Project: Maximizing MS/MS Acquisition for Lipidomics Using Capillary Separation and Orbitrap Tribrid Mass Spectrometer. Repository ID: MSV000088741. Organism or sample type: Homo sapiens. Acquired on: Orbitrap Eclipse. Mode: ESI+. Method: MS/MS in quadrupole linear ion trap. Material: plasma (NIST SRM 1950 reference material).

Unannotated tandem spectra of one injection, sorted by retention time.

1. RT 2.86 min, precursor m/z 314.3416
Mass         Relative
90.983       999
225.082      889
92.065       610
148.989      428
81.049       381
150.003      301
99.058       95
226.051      56
79.040       46
97.062       32
152.972      32
99.985       30
70.962       19
73.046       16
69.015       16
224.021      15
107.090      14
228.162      12
279.241      11
190.842      10

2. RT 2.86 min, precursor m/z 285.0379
Mass         Relative
285.036      999
99.002       451
268.868      371
142.002      271
215.909      266
56.934       262
159.848      260
143.992      189
270.842      149
143.033      147
68.988       147
88.106       146
62.918       134
97.086       126
71.039       121
124.899      104
85.015       97
95.112       91
229.263      91
170.004      88
66.942       88
160.911      86

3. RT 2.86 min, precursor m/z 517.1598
Mass         Relative
239.120      999
224.898      914
221.052      559
499.273      218
355.059      185
358.854      162
72.923       161
227.133      161
91.032       123
294.924      123
295.239      122
301.374      106
149.012      94
123.045      86
305.752      86
443.870      79
449.527      71
210.925      67
466.499      65
429.451      61
121.001      53
189.026      48

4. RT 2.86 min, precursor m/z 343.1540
Mass         Relative
163.026      999
90.992       705
72.986       576
105.085      493
201.983      404
219.978      326
327.002      230
101.008      204
240.232      189
93.020       183
56.962       180
75.014       149
92.096       136
213.165      121
324.988      116
154.978      110
123.010      107
73.996       101
199.021      91
257.808      90
175.123      89
161.126      89

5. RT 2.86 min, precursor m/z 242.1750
Mass         Relative
157.903      999
86.022       873
126.008      653
216.044      593
214.222      546
175.832      462
56.969       326
233.867      273
200.081      239
224.205      218
159.969      189
81.068       187
182.192      184
95.021       183
182.869      141
87.903       113
176.226      113
153.971      112
179.130      111
105.029      110
97.010       107
169.220      106

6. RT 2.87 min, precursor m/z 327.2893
Mass         Relative
98.897       999
233.035      347
153.042      188
251.010      149
174.990      138
56.987       103
152.077      97
95.092       93
170.978      87
137.063      77
228.221      75
113.089      73
229.132      55
119.093      51
85.096       49
127.151      46
148.992      43
58.916       40
146.964      39
89.044       38
189.207      38
215.132      36

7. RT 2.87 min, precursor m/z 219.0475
Mass         Relative
91.070       999
72.926       946
95.085       151
142.984      43
104.988      43
161.049      40
137.065      39
75.012       33
77.035       29
175.131      29
207.080      29
93.122       28
56.956       26
123.065      25
179.116      24
165.089      19
119.036      19
203.131      18
121.071      18
146.953      17
60.986       15
96.035       15

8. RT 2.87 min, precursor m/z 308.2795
Mass         Relative
58.981       999
122.947      140
56.908       136
117.119      44
175.109      34
71.057       34
80.976       33
291.269      33
263.236      28
85.107       28
149.024      26
90.937       25
68.978       24
290.768      23
121.156      21
213.013      21
153.001      17
206.991      17
96.961       16
165.029      16
193.052      14
129.162      14

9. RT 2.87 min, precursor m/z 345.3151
Mass         Relative
221.988      999
95.079       311
176.980      220
217.171      215
327.348      200
150.989      187
255.029      168
163.201      165
204.146      142
123.094      140
109.068      140
135.175      138
155.064      125
317.020      117
56.925       115
131.083      111
319.924      103
80.961       102
146.993      92
310.300      80
328.217      79
309.363      77

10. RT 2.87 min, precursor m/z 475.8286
Mass         Relative
225.034      999
239.040      976
369.156      960
295.110      897
298.990      859
221.096      786
167.024      619
148.939      590
227.028      137
313.020      133
91.039       130
355.035      117
281.062      104
73.033       79
284.970      73
223.035      51
220.760      35
449.923      24
240.996      23
449.185      22
221.875      22
319.981      19

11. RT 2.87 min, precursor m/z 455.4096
Mass         Relative
231.155      999
167.148      514
277.175      460
224.772      450
240.744      342
381.124      342
213.039      315
266.001      313
316.053      294
366.062      275
58.997       259
142.996      247
404.784      242
335.168      233
317.047      206
233.030      189
408.479      173
369.089      167
361.106      164
164.046      151
146.018      150
278.047      142

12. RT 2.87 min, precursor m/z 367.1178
Mass         Relative
243.997      999
225.994      400
58.938       371
56.968       332
349.075      264
349.428      158
197.125      134
307.057      114
84.925       114
101.102      109
331.364      107
117.110      107
184.888      105
131.059      96
199.768      93
265.241      91
111.122      84
317.371      81
123.111      81
94.965       74
154.945      71
244.827      67

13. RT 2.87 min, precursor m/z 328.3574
Mass         Relative
239.025      999
221.098      761
225.042      240
90.963       128
73.076       101
98.936       98
56.933       91
311.201      45
251.945      45
238.107      40
230.073      38
233.984      36
152.882      33
108.977      32
148.961      31
97.008       30
182.194      30
153.889      29
310.020      29
251.084      28
227.159      26
125.006      25

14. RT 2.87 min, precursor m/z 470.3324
Mass         Relative
435.191      999
87.056       849
174.962      750
58.932       618
182.149      541
341.155      536
268.255      468
100.118      424
223.214      348
462.833      345
270.196      334
436.480      331
343.293      326
453.368      317
85.969       309
438.237      303
406.147      276
452.311      273
113.988      273
407.358      268
308.091      267
160.098      264

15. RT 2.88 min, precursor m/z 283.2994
Mass         Relative
142.074      999
88.107       361
54.940       111
56.979       18
97.096       14
69.079       11

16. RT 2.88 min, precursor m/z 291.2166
Mass         Relative
120.971      999
57.008       416
197.071      290
105.037      230
108.990      195
58.930       195
98.961       189
273.136      182
123.040      173
95.010       142
97.075       138
147.017      134
149.164      126
249.132      123
107.093      120
218.843      118
163.145      115
151.005      108
69.002       103
83.093       97
217.159      96
205.177      95

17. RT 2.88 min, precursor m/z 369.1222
Mass         Relative
286.001      999
129.023      988
91.041       874
73.028       808
111.115      791
356.120      516
129.972      472
147.025      455
285.004      400
301.968      342
101.033      323
301.132      264
74.034       256
167.001      251
71.095       236
112.076      235
149.129      235
56.946       232
91.960       219
150.011      211
168.958      198
148.017      185

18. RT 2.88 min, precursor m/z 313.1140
Mass         Relative
91.080       999
225.048      669
92.026       649
54.939       552
149.058      485
81.027       310
149.980      306
225.958      90
99.091       77
57.048       46
79.016       38
153.030      28
111.125      23
224.052      15
242.173      14
73.001       14
100.135      14
107.019      13
96.977       13
69.003       12
228.152      11

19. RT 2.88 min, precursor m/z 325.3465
Mass         Relative
57.021       999
71.047       637
69.037       571
83.101       551
85.097       456
111.106      413
96.989       404
135.134      369
306.969      345
307.332      339
190.918      275
151.149      271
210.998      231
160.899      218
288.966      218
163.040      208
289.355      201
213.060      186
95.081       181
106.936      163
193.212      157
108.957      154

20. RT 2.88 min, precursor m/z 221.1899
Mass         Relative
91.062       999
72.993       929
95.031       132
142.982      39
74.989       37
104.981      36
136.981      35
161.053      35
93.075       29
77.036       29
179.028      28
56.983       27
206.946      23
60.912       19
123.065      19
79.007       17
175.164      17
109.148      16
58.966       15
62.917       14
149.107      14
133.160      14

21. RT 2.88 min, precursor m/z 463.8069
Mass         Relative
361.046      999
431.052      321
358.915      209
359.927      172
342.947      139
425.919      112
91.042       98
148.996      95
428.992      86
73.002       59
447.127      53
73.960       50
184.952      50
425.460      46
222.939      43
342.092      41
395.038      34
167.080      34
227.274      31
341.027      29
382.875      28
230.034      27

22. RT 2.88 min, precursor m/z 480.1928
Mass         Relative
301.110      999
298.967      946
373.034      865
240.979      860
226.875      710
303.256      686
223.108      663
90.954       596
296.943      575
227.256      509
169.013      494
151.049      476
72.889       451
135.156      412
221.122      411
295.009      404
314.748      397
92.951       387
323.840      368
238.919      330
225.066      318
433.854      287

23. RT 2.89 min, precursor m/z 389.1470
Mass         Relative
129.009      999
222.944      837
241.042      640
229.279      594
111.075      578
227.181      562
343.097      551
301.045      528
355.887      502
225.110      492
293.361      458
248.037      455
185.020      408
353.140      396
173.879      387
299.081      377
356.370      374
149.006      339
261.313      334
147.043      315
225.899      303
300.716      303

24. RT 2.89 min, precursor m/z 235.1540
Mass         Relative
235.151      999
56.978       452
179.087      380
217.134      39
123.050      27
100.979      24
95.131       23
175.056      19
155.999      17
109.100      17
107.076      16
160.946      16
159.141      16
173.904      16
55.069       15
111.962      14
133.069      13
69.031       13
219.190      12
121.108      12
207.198      12
142.945      11

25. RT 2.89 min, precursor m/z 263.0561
Mass         Relative
245.124      999
149.053      958
56.971       937
217.058      923
122.903      884
80.964       883
160.941      812
189.195      725
121.059      683
109.133      659
198.905      576
133.157      551
107.052      538
235.170      527
163.035      526
152.959      450
161.892      449
193.148      443
113.072      427
219.029      426
95.055       411
54.907       396

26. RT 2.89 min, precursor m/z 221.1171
Mass         Relative
148.974      999
91.060       211
72.931       193
93.048       101
75.083       99
177.082      91
209.009      85
95.053       47
73.958       40
205.152      39
81.077       37
56.949       35
153.072      33
44.971       33
135.158      32
123.065      28
109.104      25
69.000       24
54.901       22
99.068       22
165.014      20
120.846      19

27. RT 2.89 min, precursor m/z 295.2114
Mass         Relative
101.079      999
293.047      333
148.997      177
58.978       123
123.073      113
57.004       106
237.141      62
202.046      58
107.028      56
111.095      56
94.898       55
247.162      54
71.038       53
102.023      52
162.964      46
80.958       43
131.082      42
161.153      41
220.926      37
193.059      36
275.239      36
203.150      36

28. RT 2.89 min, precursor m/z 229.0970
Mass         Relative
108.975      999
108.070      959
184.034      653
202.036      576
101.010      550
54.931       512
148.093      506
100.093      450
177.007      428
155.976      397
212.210      395
81.025       381
95.083       379
150.836      369
122.012      321
169.992      311
195.209      293
89.019       287
110.944      285
71.001       275
115.075      267
193.990      259

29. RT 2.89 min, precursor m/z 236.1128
Mass         Relative
219.066      999
140.941      576
95.114       467
180.054      255
56.940       211
105.018      121
77.047       118
104.100      105
179.022      103
55.958       77
58.055       77
133.039      31
106.908      30
170.928      25
109.124      25
218.228      23
101.951      23
137.968      23
97.028       22
122.078      21
158.874      21
58.963       20

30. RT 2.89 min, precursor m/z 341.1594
Mass         Relative
73.037       999
91.046       838
99.022       450
92.064       373
73.958       306
56.967       269
326.192      265
325.765      213
71.034       201
100.058      182
175.016      143
85.058       136
288.934      124
143.037      119
69.003       110
289.245      83
197.101      82
280.308      73
134.970      72
314.233      62
158.893      61
96.993       61

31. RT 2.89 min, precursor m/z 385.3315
Mass         Relative
225.030      999
239.014      430
221.122      391
299.000      198
149.020      171
90.996       166
73.075       165
167.015      149
226.979      148
295.134      100
99.014       70
281.003      39
312.844      23
313.175      17
294.705      15
208.918      13
226.026      13
128.984      13
229.141      11
71.086       10

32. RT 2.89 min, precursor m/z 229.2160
Mass         Relative
108.032      999
100.028      464
68.994       215
54.971       115
115.146      99
88.092       67
95.004       59
173.056      56
109.018      55
150.867      47
141.006      47
211.229      44
101.027      42
83.015       41
93.032       41
169.091      40
97.087       35
121.109      34
57.057       33
104.951      31
159.010      31
183.065      31

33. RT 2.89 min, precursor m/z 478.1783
Mass         Relative
371.162      999
300.989      836
227.002      684
239.026      606
225.093      542
149.016      532
241.067      529
223.025      508
221.048      445
297.288      407
299.042      370
166.980      362
296.945      361
295.170      337
240.019      319
168.961      222
150.980      195
72.982       191
300.040      166
91.073       165
296.115      161
370.156      147

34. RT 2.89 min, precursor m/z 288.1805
Mass         Relative
99.126       999
228.090      627
147.096      478
104.985      474
111.002      473
173.958      438
113.077      426
112.134      414
270.286      399
85.031       389
144.868      349
235.176      336
70.063       336
217.028      336
228.939      333
186.167      316
54.891       314
122.898      278
69.053       274
242.209      258
271.202      255
107.100      250

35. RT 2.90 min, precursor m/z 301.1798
Mass         Relative
242.072      999
282.973      727
283.354      562
56.949       446
201.069      425
98.924       425
97.127       421
255.202      408
243.034      357
214.892      353
285.056      336
133.142      328
113.122      311
157.042      305
266.273      301
109.095      299
184.985      291
259.896      290
196.982      280
173.182      272
80.951       268
120.906      264

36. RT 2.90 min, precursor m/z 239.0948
Mass         Relative
222.099      999
91.007       330
91.973       244
72.970       217
57.047       169
44.974       163
95.057       149
104.965      93
131.176      88
58.977       84
184.107      76
153.077      70
90.009       69
212.038      65
137.998      65
161.119      65
176.947      62
226.269      60
141.973      59
222.778      55
151.141      55
137.110      53

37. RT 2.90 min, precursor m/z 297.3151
Mass         Relative
226.931      999
224.951      310
73.013       199
91.042       188
226.022      153
283.068      147
54.956       144
56.968       142
229.032      126
280.996      95
93.064       93
68.964       79
85.081       75
75.063       67
71.027       65
97.080       52
111.128      46
82.953       46
279.047      34
151.086      31
120.865      31
137.114      31

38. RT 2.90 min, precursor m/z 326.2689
Mass         Relative
58.948       999
326.268      526
121.062      346
56.907       323
165.018      205
70.902       196
85.094       175
89.054       152
174.968      125
117.151      113
308.119      111
182.926      102
88.091       90
125.134      82
185.149      71
110.948      69
309.139      62
83.083       60
66.958       50
94.989       50
109.066      48
238.150      48

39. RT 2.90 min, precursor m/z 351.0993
Mass         Relative
101.000      999
228.172      244
102.079      159
163.166      159
56.991       157
343.113      147
201.977      144
333.069      143
305.328      131
58.988       114
209.032      109
222.989      103
172.043      100
248.868      97
286.976      96
97.043       96
182.178      94
192.854      94
263.091      91
292.923      91
83.025       89
251.153      86

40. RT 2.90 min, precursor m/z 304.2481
Mass         Relative
111.095      999
68.988       407
113.015      151
98.990       118
199.071      62
70.910       42
184.995      32
54.999       30
95.078       26
166.854      25
97.132       25
83.047       25
286.869      22
116.842      22
72.936       21
225.142      21
101.113      20
211.158      20
120.954      20
213.914      20
110.017      19
151.044      18

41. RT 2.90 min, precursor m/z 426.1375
Mass         Relative
229.053      999
270.886      703
101.124      524
271.276      400
349.193      346
210.153      325
408.110      284
348.883      278
395.150      246
326.177      206
372.332      196
211.047      166
354.330      163
409.133      159
227.072      134
56.996       124
130.968      123
85.119       118
127.159      117
70.994       114
331.704      114
58.995       107

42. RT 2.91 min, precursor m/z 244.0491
Mass         Relative
83.026       999
54.953       837
159.892      436
73.022       274
216.042      138
111.990      130
84.927       100
162.108      73
129.969      67
114.041      62
226.161      60
157.870      59
170.088      53
81.019       47
233.992      44
163.050      40
105.009      40
198.064      38
100.091      38
154.949      37
209.028      37
108.993      34

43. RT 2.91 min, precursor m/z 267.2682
Mass         Relative
249.158      999
56.899       943
99.048       875
109.104      710
107.048      470
208.999      459
94.947       451
84.995       444
69.076       423
137.111      412
123.092      384
80.969       383
121.079      371
161.156      351
230.951      324
71.015       305
133.125      283
207.161      262
66.958       235
151.157      230
148.996      222
239.185      218

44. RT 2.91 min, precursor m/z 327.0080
Mass         Relative
239.028      999
221.108      810
224.997      453
99.029       270
234.067      76
73.025       69
91.088       62
226.861      58
312.994      54
222.274      51
174.892      44
251.999      42
152.965      42
68.933       38
95.013       38
172.217      34
250.848      33
283.075      31
219.030      30
141.140      28
123.134      28
232.951      25

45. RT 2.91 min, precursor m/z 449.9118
Mass         Relative
99.045       999
322.961      787
209.048      597
320.902      546
210.843      390
338.041      381
179.075      374
358.967      287
72.923       283
145.989      256
332.395      246
211.203      235
309.056      226
347.968      218
90.995       213
354.761      212
329.975      209
86.881       208
212.991      207
284.851      188
373.296      183
444.268      183

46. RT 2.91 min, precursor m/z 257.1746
Mass         Relative
107.936      999
56.997       597
135.956      396
183.011      298
81.093       195
97.096       192
113.073      187
95.008       185
141.007      183
144.983      180
159.141      179
141.995      171
122.109      162
71.062       161
108.911      153
103.015      138
68.992       137
110.949      126
157.072      107
164.933      106
121.005      106
127.096      104

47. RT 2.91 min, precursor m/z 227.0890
Mass         Relative
54.953       999
83.074       653
72.970       263
209.118      169
121.100      102
123.079      92
69.054       91
95.046       62
106.956      53
109.138      52
81.016       37
100.044      36
148.996      34
171.014      32
151.089      32
90.954       30
71.004       29
181.081      27
153.059      27
97.076       26
125.136      26
167.084      26

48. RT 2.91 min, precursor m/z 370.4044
Mass         Relative
300.114      999
148.971      721
166.992      656
149.963      511
168.080      434
299.030      360
281.943      135
327.976      94
225.883      63
57.053       58
283.965      53
72.961       48
225.116      46
282.348      45
328.390      43
90.932       42
281.062      41
111.071      26
97.065       24
165.016      24
92.020       23
101.074      20

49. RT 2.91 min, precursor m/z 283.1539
Mass         Relative
142.039      999
88.083       413
269.090      16
57.044       14

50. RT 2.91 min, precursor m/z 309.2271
Mass         Relative
239.028      999
221.104      728
225.053      395
72.977       169
91.015       150
57.018       60
226.982      38
83.111       25
221.755      23
97.042       22
292.860      21
125.052      21
111.100      20
275.224      17
257.318      17
237.127      16
58.910       16
85.039       16
69.023       15
133.155      14
166.983      14
101.034      14

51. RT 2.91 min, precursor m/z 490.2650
Mass         Relative
86.109       999
240.918      618
281.937      590
330.276      562
430.485      517
322.129      506
100.011      495
371.156      490
85.072       489
343.391      453
269.241      446
361.105      433
389.910      432
460.098      415
275.866      403
444.775      383
388.784      377
420.308      373
236.022      352
405.188      348
94.988       339
176.907      334

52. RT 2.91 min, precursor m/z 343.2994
Mass         Relative
163.004      999
104.961      642
220.148      364
73.044       345
90.989       335
202.046      315
57.034       222
99.044       218
101.016      170
240.151      160
326.923      121
114.994      115
228.985      98
242.992      92
173.053      89
68.945       85
96.893       84
198.960      81
231.145      76
191.041      73
283.313      72
125.035      69

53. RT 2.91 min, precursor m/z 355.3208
Mass         Relative
285.062      999
72.977       737
91.002       696
269.013      117
337.160      59
56.914       55
85.044       45
266.988      32
113.029      29
99.058       28
211.121      25
143.064      25
319.271      23
82.964       23
74.977       22
205.104      21
286.207      21
217.220      21
303.044      20
225.011      19
58.974       18
295.227      18

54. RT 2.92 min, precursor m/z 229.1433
Mass         Relative
100.117      999
108.047      809
68.968       225
95.068       114
114.008      110
54.941       108
115.040      97
83.065       89
88.121       75
109.021      62
57.024       58
150.950      56
105.038      48
79.970       46
96.975       40
145.016      40
201.116      38
110.920      36
187.230      34
66.980       34
101.094      32
135.109      31

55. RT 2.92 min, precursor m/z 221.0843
Mass         Relative
148.995      999
72.977       251
91.019       183
93.016       114
75.030       105
209.065      82
121.058      79
177.006      73
44.913       52
123.064      40
163.010      33
95.040       28
91.935       26
81.047       25
96.993       25
145.063      24
205.225      24
58.904       23
109.078      23
106.984      23
69.050       23
78.918       23

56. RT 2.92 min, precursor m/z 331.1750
Mass         Relative
98.975       999
107.976      407
229.046      119
90.922       81
271.112      78
81.105       73
238.168      72
215.013      68
92.092       52
295.001      50
57.044       47
175.001      46
177.168      46
241.250      45
203.134      45
118.973      45
259.106      43
285.200      43
161.054      42
68.986       41
117.078      41
313.387      40

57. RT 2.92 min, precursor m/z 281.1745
Mass         Relative
267.007      999
72.918       449
264.973      420
91.094       333
263.026      201
94.954       156
151.053      153
85.054       147
58.985       136
225.039      111
105.133      108
149.042      107
150.043      106
206.987      100
120.939      98
118.905      95
109.073      91
134.977      70
268.905      69
106.987      68
221.229      68
152.978      66

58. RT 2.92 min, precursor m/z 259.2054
Mass         Relative
128.988      999
158.888      906
101.084      851
54.922       840
111.073      749
175.055      631
214.854      625
241.103      613
197.039      568
199.007      501
213.061      498
56.943       442
215.167      395
69.093       392
141.024      370
98.953       338
166.960      317
147.019      298
83.062       291
185.128      283
95.063       280
157.159      258

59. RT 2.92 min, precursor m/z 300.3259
Mass         Relative
282.019      999
56.974       902
71.051       444
283.985      424
58.008       376
95.009       364
97.033       356
265.017      345
88.889       318
205.127      287
86.026       280
143.072      270
238.143      259
254.078      239
82.976       229
247.107      221
258.878      218
109.143      207
137.056      205
215.172      202
74.062       189
131.100      188

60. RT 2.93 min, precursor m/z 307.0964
Mass         Relative
58.948       999
123.005      223
56.936       123
117.114      61
291.239      50
213.097      49
147.096      48
133.039      39
251.075      38
90.899       38
281.013      32
175.026      32
208.831      29
109.107      28
164.970      28
84.965       25
263.167      25
83.021       23
127.031      23
121.076      22
207.053      22
235.133      20
